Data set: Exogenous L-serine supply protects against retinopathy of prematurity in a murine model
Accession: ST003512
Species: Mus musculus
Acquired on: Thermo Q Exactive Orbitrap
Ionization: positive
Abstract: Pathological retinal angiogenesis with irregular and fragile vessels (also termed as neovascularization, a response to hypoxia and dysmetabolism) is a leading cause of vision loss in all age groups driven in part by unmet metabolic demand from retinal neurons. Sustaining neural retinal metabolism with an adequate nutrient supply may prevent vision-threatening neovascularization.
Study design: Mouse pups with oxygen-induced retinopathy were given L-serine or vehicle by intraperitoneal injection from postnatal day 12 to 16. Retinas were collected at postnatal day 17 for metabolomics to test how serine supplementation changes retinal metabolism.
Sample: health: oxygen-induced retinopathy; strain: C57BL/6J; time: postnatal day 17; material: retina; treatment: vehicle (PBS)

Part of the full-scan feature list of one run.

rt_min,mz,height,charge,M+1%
5.26,193.1077,5.4e4,-,-
5.26,165.0766,5.3e4,-,-
5.26,163.0973,5.3e4,-,-
5.26,181.1077,5.2e4,-,-
5.26,138.1022,4.8e4,-,-
5.26,168.1126,4.0e4,-,-
5.26,141.0655,3.9e4,-,-
5.26,99.0668,3.8e4,-,-
5.26,72.0449,3.6e4,-,-
5.26,129.1020,3.6e4,-,-
5.26,69.0453,3.1e4,-,-
5.26,175.0972,3.0e4,-,-
5.26,124.0515,3.0e4,-,-
5.26,117.1022,2.9e4,-,-
5.26,150.1022,2.6e4,-,-
5.26,164.0812,2.5e4,-,-
5.26,114.0550,2.5e4,-,-
5.26,82.0656,2.4e4,-,-
5.31,103.9554,1.2e5,-,-
5.33,189.1227,1.2e5,-,-
5.33,121.9661,8.4e4,-,-
5.33,151.0610,6.1e4,-,-
5.33,116.0706,5.9e4,-,-
5.33,123.9642,4.1e4,-,-
5.33,145.0136,3.8e4,-,-
5.33,305.2140,3.7e4,-,-
5.33,229.0494,3.2e4,-,-
5.35,291.0703,8.7e4,-,-
5.35,306.9103,5.6e4,-,-
5.35,204.0318,4.6e4,-,-
5.35,485.8400,2.7e4,-,-
5.35,157.1694,2.2e4,-,-
5.37,182.9220,7.5e4,-,-
5.37,252.1081,5.6e4,-,-
5.37,227.9429,5.6e4,-,-
5.37,231.0789,5.3e4,-,-
5.37,487.8379,3.5e4,-,-
5.37,144.9508,2.4e4,-,-
5.40,304.2107,2.4e5,-,-
5.40,305.9225,1.0e5,-,-
5.40,406.8722,4.1e4,-,-
5.40,408.8704,4.1e4,-,-
5.42,140.1430,3.3e4,-,-
5.42,184.9203,2.9e4,-,-
5.42,815.6955,2.4e4,-,-
5.46,110.0714,2.4e5,-,-
5.46,97.0763,2.3e5,-,-
5.46,89.0713,2.1e5,-,-
5.46,113.0710,2.0e5,-,-
5.46,114.0662,1.9e5,-,-
5.46,116.0818,1.5e5,-,-
5.46,137.0818,1.5e5,-,-
5.46,128.0816,1.5e5,-,-
5.46,126.0660,1.4e5,-,-
5.46,115.0866,1.3e5,-,-
5.46,100.0508,1.3e5,-,-
5.46,103.0868,1.2e5,-,-
5.46,156.0762,1.1e5,-,-
5.46,85.0401,1.0e5,-,-
5.46,141.0767,9.9e4,-,-
5.46,131.0812,9.4e4,-,-
5.46,154.0969,8.6e4,-,-
5.46,89.0349,8.6e4,-,-
5.46,129.0656,7.5e4,-,-
5.46,139.0974,7.4e4,-,-
5.46,88.0509,7.3e4,-,-
5.46,151.0974,7.1e4,-,-
5.46,130.0609,7.0e4,-,-
5.46,170.0918,7.0e4,-,-
5.46,99.0668,6.8e4,-,-
5.46,142.0971,6.6e4,-,-
5.46,153.0765,5.8e4,-,-
5.46,145.0967,5.6e4,-,-
5.46,142.0607,5.3e4,-,-
5.46,143.0812,4.6e4,-,-
5.46,179.0921,4.4e4,-,-
5.46,100.0396,4.3e4,-,-
5.46,127.0500,3.9e4,-,-
5.46,115.0502,3.7e4,-,-
5.46,169.0716,3.6e4,-,-
5.46,181.1077,3.1e4,-,-
5.46,172.0711,2.9e4,-,-
5.46,74.0718,2.7e4,-,-
5.46,155.0810,2.6e4,-,-
5.46,139.0611,2.6e4,-,-
5.46,124.0509,2.5e4,-,-
5.49,418.8777,2.8e4,-,-
5.51,154.0606,7.7e4,-,-
5.51,258.1690,4.9e4,-,-
5.51,256.9463,3.6e4,-,-
5.51,270.9442,3.1e4,-,-
5.51,81.0340,2.8e4,-,-
5.53,194.9830,8.0e4,-,-
5.53,142.1223,2.2e4,-,-
5.55,197.9877,1.0e5,-,-
5.55,223.0444,9.0e4,1,9
5.55,259.9811,6.0e4,-,-
5.55,335.9137,5.4e4,-,-
5.55,254.1013,5.3e4,-,-
5.55,377.1443,5.0e4,-,-
